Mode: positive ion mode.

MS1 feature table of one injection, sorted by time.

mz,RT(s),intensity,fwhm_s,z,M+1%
185.562,106,4.3e3,3,-,-
134.118,107,1.5e4,8,1,9
257.979,107,8.5e3,8,-,-
431.140,107,4.6e3,3,1,23
453.123,108,4.8e3,3,-,-
236.999,108,4.7e3,6,-,-
297.105,109,7.0e3,3,-,-
195.961,109,4.5e3,6,-,-
417.202,110,8.2e3,3,2,49
192.066,110,8.1e3,3,-,-
246.206,110,5.4e3,2,-,-
146.059,110,4.7e3,3,-,-
209.091,110,4.4e3,3,-,-
272.933,110,5.6e3,2,-,-
126.991,110,5.1e3,25,-,-
319.634,110,3.6e3,3,-,-
174.052,110,3.4e3,11,-,-
218.974,110,5.0e3,7,-,-
469.200,110,4.7e3,3,-,-
289.927,110,3.5e3,14,-,-
232.930,111,6.0e3,4,-,-
101.950,111,3.9e3,21,-,-
241.976,111,3.8e3,6,-,-
279.092,111,8.1e3,15,-,-
370.142,111,5.7e3,2,-,-
351.167,111,2.1e4,2,2,33
309.664,111,1.4e4,2,-,-
261.633,111,4.2e3,2,-,-
505.234,111,3.8e3,2,1,26
124.086,112,4.9e3,6,-,-
328.640,112,3.6e3,2,-,-
167.013,112,1.2e4,22,-,-
136.062,112,1.1e4,3,-,-
542.067,112,1.0e4,2,-,-
630.082,112,9.7e3,2,1,24
247.167,112,5.3e3,4,-,-
338.048,112,3.9e3,2,-,-
668.029,112,3.7e3,2,-,-
388.010,112,3.5e3,2,-,-
346.036,112,1.5e4,2,-,-
355.037,112,1.2e4,2,2,24
112.050,112,1.1e4,2,-,-
327.059,112,1.0e4,2,2,25
653.107,112,6.0e3,2,1,25
334.518,112,5.9e3,2,-,-
153.039,113,8.5e3,2,-,-
268.103,113,4.1e3,5,-,-
556.002,113,3.7e3,3,-,-
152.056,113,1.7e4,3,-,-
354.029,113,9.5e3,2,2,24
669.103,113,7.9e3,2,1,24
406.699,113,4.6e3,3,-,-
479.579,113,6.9e3,2,2,38
738.372,113,4.2e3,2,1,42
498.549,113,3.7e3,3,-,-
263.068,114,1.3e4,4,1,16
254.158,114,4.3e3,2,-,-
245.058,114,5.8e3,2,-,-
210.049,114,4.5e3,3,-,-
486.284,114,4.2e3,3,2,49
351.999,114,3.7e3,3,-,-
716.393,114,3.6e3,2,-,-
369.110,114,2.1e4,2,-,-
102.046,114,1.9e4,2,-,-
91.054,114,1.9e4,2,1,8
119.072,114,1.5e4,2,-,-
267.029,114,1.4e4,3,-,-
131.049,114,1.3e4,1,-,-
93.070,114,1.2e4,2,1,11
333.991,114,1.2e4,3,-,-
77.039,114,1.0e4,2,-,-
204.034,114,9.7e3,2,-,-
188.067,114,9.4e3,3,-,-
234.059,114,6.7e3,3,-,-
453.061,114,6.0e3,2,-,-
654.095,114,5.5e3,3,1,26
117.056,114,5.3e3,2,-,-
391.092,114,4.8e3,2,-,-
272.021,114,4.5e3,3,-,-
243.554,114,3.5e3,2,-,-
107.050,114,3.4e3,3,-,-
302.000,114,8.6e3,3,-,-
234.062,115,6.7e3,3,-,-
281.113,115,5.0e3,2,-,-
279.096,115,9.4e3,2,-,-
100.076,115,6.0e3,3,-,-
461.727,115,4.4e3,3,-,-
461.475,115,3.8e3,2,2,71
316.691,115,3.7e3,2,-,-
336.070,116,1.2e4,2,-,-
244.165,116,6.1e3,2,-,-
236.073,116,1.2e4,6,-,-
483.273,116,6.0e3,2,2,44
472.283,116,4.0e3,2,2,37
116.052,116,3.7e3,18,-,-
325.168,117,5.3e3,3,3,57
480.257,117,4.3e3,2,-,-
195.961,117,4.1e3,8,-,-
285.169,117,3.5e3,2,-,-
262.083,117,8.0e3,2,-,-
239.966,117,4.9e3,20,-,-
240.102,118,1.5e4,3,-,-
236.999,118,4.7e3,4,-,-
301.071,118,4.2e3,4,-,-
488.236,118,1.2e4,3,-,-
348.847,118,1.0e4,2,3,51
295.163,118,1.0e4,2,2,31
353.192,118,4.2e3,2,-,-
312.166,118,3.9e3,1,-,-
269.482,118,6.4e3,2,-,-
574.127,118,4.3e3,2,-,-
350.211,118,4.3e3,3,2,51
404.215,118,3.8e3,3,-,-
101.952,118,3.6e3,3,-,-
145.000,118,3.5e3,2,-,-
341.207,118,3.4e3,3,-,-
328.696,119,8.2e3,2,2,42
305.085,119,5.2e3,2,-,-
316.668,119,3.9e3,2,-,-
182.986,119,3.8e3,9,-,-
509.221,119,1.3e4,2,2,47
487.239,119,7.5e3,2,2,46
520.212,119,6.3e3,2,-,-
265.080,119,6.1e3,2,-,-
320.164,119,5.8e3,2,-,-
368.722,119,4.5e3,2,-,-
408.221,119,4.1e3,2,-,-
266.160,119,3.9e3,2,-,-
498.227,119,3.7e3,2,2,59
202.013,120,5.7e3,120,-,-
176.554,120,5.5e3,85,-,-
397.169,120,5.1e3,2,-,-
368.143,120,3.9e3,2,-,-
305.688,120,1.8e4,2,2,35
154.989,120,6.8e3,163,-,-
436.186,120,5.3e3,2,1,29
355.196,120,3.8e3,2,2,37
364.873,120,1.0e4,2,-,-
139.018,120,1.0e4,147,-,-
386.192,120,7.7e3,2,3,66
414.731,121,6.6e3,3,-,-
548.735,121,3.5e3,3,-,-
198.939,121,1.9e4,1,-,-
188.917,121,1.3e4,2,-,-
273.954,121,1.3e4,36,-,-
231.907,121,1.1e4,60,-,-
194.154,121,1.0e4,58,-,-
100.110,121,9.9e3,1,-,-
77.036,121,8.7e3,1,-,-
558.281,121,7.1e3,2,-,-
578.791,121,5.0e3,2,-,-
361.865,121,3.6e3,1,-,-
255.945,121,1.4e4,13,-,-
239.966,121,6.0e3,3,-,-
129.979,121,4.8e3,33,-,-
182.984,121,4.1e3,57,-,-
273.176,121,3.9e3,4,-,-
430.228,122,1.5e4,2,-,-
517.261,122,5.1e3,2,-,-
291.651,122,4.1e3,2,-,-
427.225,122,1.8e4,1,-,-
353.194,122,7.2e3,2,2,35
201.123,122,5.2e3,3,-,-
334.647,122,7.2e3,2,-,-
236.999,122,4.7e3,4,-,-
518.259,122,3.9e3,2,-,-
459.731,123,4.0e3,2,-,-
460.227,123,5.2e3,2,-,-
472.239,123,4.2e3,2,-,-
257.975,123,6.7e3,5,-,-
490.203,124,1.7e4,2,2,45
479.213,124,1.0e4,2,2,47
272.933,124,6.8e3,8,-,-
437.203,124,5.8e3,2,2,38
358.698,124,5.7e3,2,-,-
311.125,124,3.8e3,2,-,-
470.172,124,3.6e3,2,-,-
295.126,124,1.4e4,2,1,16
501.191,124,6.7e3,2,2,56
391.182,124,4.4e3,2,2,34
276.181,124,4.0e3,3,-,-
540.677,124,3.8e3,2,-,-
274.965,124,3.7e3,8,-,-
434.238,124,8.6e3,2,2,51
290.163,125,4.7e3,2,-,-
345.117,125,4.0e3,2,-,-
497.214,125,4.6e3,2,2,44
486.223,125,4.2e3,2,2,52
350.219,125,3.9e3,3,1,25
167.548,125,3.9e3,3,-,-
510.254,126,2.2e4,2,2,50
422.690,126,6.5e3,2,2,57
529.229,126,5.5e3,2,2,47
353.156,126,1.0e4,2,3,51
172.071,126,9.0e3,2,-,-
521.286,126,5.4e3,2,-,-
360.515,126,3.8e3,2,-,-
347.862,126,1.3e4,2,3,50
439.180,126,4.2e3,2,-,-
220.117,127,1.7e4,2,-,-
195.122,127,1.3e4,2,-,-
233.077,127,1.1e4,2,-,-
217.372,127,7.8e3,1,-,-
117.039,127,5.1e3,2,-,-
430.867,127,4.5e3,3,3,63
242.100,127,4.3e3,2,-,-
344.605,127,3.8e3,2,-,-
187.056,127,3.5e3,47,-,-
449.207,127,3.5e3,2,-,-
168.024,127,4.4e3,27,-,-
367.955,128,6.1e3,2,-,-
489.939,128,5.5e3,2,-,-
143.118,128,3.9e3,3,-,-
252.074,128,1.4e4,2,-,-
453.557,128,1.1e4,3,3,68
239.969,128,6.1e3,2,-,-
189.122,128,5.3e3,3,-,-
335.919,128,4.8e3,2,-,-
368.856,128,4.1e3,3,-,-
490.266,128,3.7e3,2,-,-
302.689,128,3.4e3,2,-,-
315.187,128,4.9e3,4,-,-
315.719,128,4.0e3,2,2,33
300.690,128,3.8e3,2,2,56
397.216,128,3.6e3,2,-,-
423.146,129,1.0e4,2,2,41
406.199,129,7.8e3,2,2,41
424.200,129,6.7e3,2,-,-
325.664,129,6.4e3,2,2,39
390.212,129,5.6e3,3,-,-
521.273,129,4.7e3,2,-,-
229.118,129,4.6e3,2,-,-
201.123,129,7.0e3,2,-,-
461.250,129,7.0e3,2,-,-
779.333,129,6.9e3,2,-,-
347.848,129,6.7e3,2,3,74
409.644,129,5.5e3,2,-,-
450.265,129,4.6e3,2,-,-
401.158,129,3.8e3,2,-,-
380.636,129,3.8e3,2,-,-
147.035,129,3.7e3,9,-,-
801.310,129,3.7e3,2,-,-
431.533,130,5.4e3,2,3,74
218.974,130,4.8e3,4,-,-
635.807,130,3.6e3,2,-,-
272.933,130,7.6e3,8,-,-
126.990,130,5.1e3,24,-,-
632.824,130,1.9e4,2,2,41
632.572,130,1.4e4,2,2,104
422.218,130,1.1e4,3,3,50
422.055,130,9.3e3,2,3,88
350.226,130,5.6e3,3,-,-
507.064,130,5.6e3,3,-,-
514.052,130,4.8e3,3,-,-
642.058,130,3.7e3,3,2,97
506.863,131,1.2e4,3,-,-
642.310,131,5.4e3,2,-,-
442.276,131,5.0e3,2,-,-
513.854,131,4.2e3,2,-,-
318.167,131,3.7e3,2,-,-
408.881,131,1.7e4,2,3,67
218.151,131,8.0e3,82,-,-
118.122,131,7.7e3,22,-,-
612.824,131,4.1e3,2,-,-
421.534,131,3.8e3,2,-,-
302.414,132,4.0e3,2,-,-
185.023,132,8.9e3,93,-,-
207.110,132,7.2e3,2,-,-
331.507,132,7.0e3,2,3,67
201.043,132,4.7e3,2,-,-
257.975,132,7.0e3,6,-,-
336.632,132,5.9e3,2,-,-
232.313,133,1.2e4,2,-,-
254.135,133,7.2e3,2,-,-
298.414,133,6.4e3,2,-,-
416.204,133,4.8e3,2,3,55
364.716,133,4.3e3,2,-,-
247.125,133,3.5e3,3,-,-
334.160,133,1.1e4,2,-,-
386.704,133,8.8e3,2,1,15
604.819,133,5.6e3,2,2,44
173.081,133,5.6e3,3,-,-
302.927,133,3.8e3,27,-,-
446.263,133,3.7e3,2,-,-
417.245,133,1.0e4,2,1,24
561.038,133,6.9e3,2,2,94
195.961,133,3.4e3,3,-,-
630.345,134,1.8e4,2,1,31
561.281,134,1.1e4,2,-,-
213.159,134,9.2e3,2,-,-
366.713,134,6.1e3,3,-,-
403.157,134,4.9e3,2,2,39
395.172,134,4.4e3,2,-,-
185.164,134,4.4e3,2,-,-
548.255,134,3.5e3,2,3,76
300.124,134,2.1e4,2,3,43
256.459,134,1.7e4,2,-,-
472.757,134,1.5e4,1,2,52
356.208,134,1.3e4,3,2,33
449.677,134,1.2e4,2,2,51
430.229,134,6.4e3,2,-,-
376.198,134,5.9e3,2,2,41
441.695,134,5.7e3,2,2,54
334.647,134,4.4e3,3,-,-
368.719,134,4.2e3,2,-,-
147.035,134,4.0e3,12,-,-
388.155,134,4.0e3,2,-,-
256.462,134,1.5e4,3,-,-
664.247,134,9.7e3,3,2,60
600.794,134,6.3e3,2,2,38
600.550,134,4.6e3,2,2,101
613.769,134,4.1e3,2,2,61
427.546,134,3.9e3,2,-,-
405.511,135,1.9e4,3,3,50
618.752,135,1.0e4,3,2,56
661.239,135,1.0e4,2,2,57
607.755,135,8.8e3,2,-,-
629.743,135,4.7e3,2,-,-
703.723,135,3.9e3,2,-,-
299.892,135,3.5e3,3,-,-
599.773,135,8.7e3,2,2,49
390.213,135,1.2e4,2,-,-
512.917,135,1.2e4,2,3,74
532.283,135,1.1e4,2,-,-
285.622,135,9.4e3,3,-,-
461.248,135,6.8e3,2,-,-
586.336,135,6.3e3,1,2,51
270.191,135,6.0e3,3,-,-
267.149,135,5.7e3,2,-,-
480.267,135,4.1e3,2,2,64
533.278,135,3.7e3,2,-,-
527.571,136,8.0e3,2,3,68
779.860,136,6.8e3,2,2,93
70.013,136,6.1e3,114,-,-
218.974,136,5.2e3,8,-,-
169.045,136,4.7e3,130,-,-
229.155,136,1.5e4,3,-,-
470.233,136,1.8e4,2,-,-
715.832,136,1.3e4,2,2,80
726.821,136,8.8e3,2,2,75
433.170,136,8.7e3,2,-,-
470.901,136,6.7e3,2,-,-
330.824,136,6.6e3,2,3,50
704.840,136,6.4e3,2,2,76
236.073,136,6.2e3,3,-,-
362.414,136,5.6e3,2,2,52
312.173,136,5.4e3,2,3,59
482.882,136,5.1e3,2,-,-
369.169,136,4.3e3,2,-,-
462.224,136,4.3e3,2,-,-
309.695,136,4.1e3,2,2,40
451.266,136,3.9e3,2,1,28
502.255,136,3.8e3,2,-,-
496.238,136,3.5e3,2,-,-
326.430,137,1.5e4,2,-,-
434.906,137,1.2e4,2,-,-
326.682,137,9.9e3,2,-,-
327.526,137,9.6e3,2,3,58
484.891,137,8.9e3,2,3,67
523.687,137,4.7e3,3,-,-
362.664,137,3.5e3,2,-,-
272.933,137,7.8e3,2,-,-
308.694,137,4.8e3,2,-,-
417.702,137,4.0e3,2,-,-
523.883,137,4.0e3,2,-,-
417.958,137,3.6e3,2,-,-
366.218,137,2.3e4,3,2,35
340.683,137,1.5e4,4,-,-
308.196,137,1.3e4,2,-,-
338.207,137,5.6e3,2,-,-
543.955,138,1.0e4,3,3,108
446.262,138,8.2e3,4,-,-
359.656,138,4.4e3,4,2,36
364.178,138,4.2e3,2,-,-
385.193,138,4.1e3,2,2,47
136.062,138,1.6e4,2,-,-
320.079,138,5.7e3,3,-,-
341.190,138,4.7e3,2,-,-
353.220,138,3.7e3,4,-,-
392.709,138,3.4e3,2,-,-
239.149,138,1.3e4,2,-,-
396.889,138,1.1e4,2,3,54
297.919,138,1.0e4,2,-,-
277.103,138,4.9e3,2,-,-
207.070,138,5.8e3,2,-,-
361.892,138,5.3e3,2,-,-
173.929,138,3.5e3,57,-,-
711.329,138,3.4e3,2,-,-
325.531,139,8.3e3,3,3,63
629.361,139,5.1e3,2,-,-
524.960,139,4.5e3,2,3,78
551.312,139,3.4e3,1,-,-
346.221,139,1.2e4,2,-,-
348.178,139,8.2e3,2,1,16
401.253,139,7.0e3,2,3,65
447.993,139,4.8e3,2,-,-
394.233,139,3.4e3,3,-,-
229.155,140,2.0e4,3,-,-
166.122,140,1.1e4,2,-,-
227.081,140,6.9e3,3,-,-
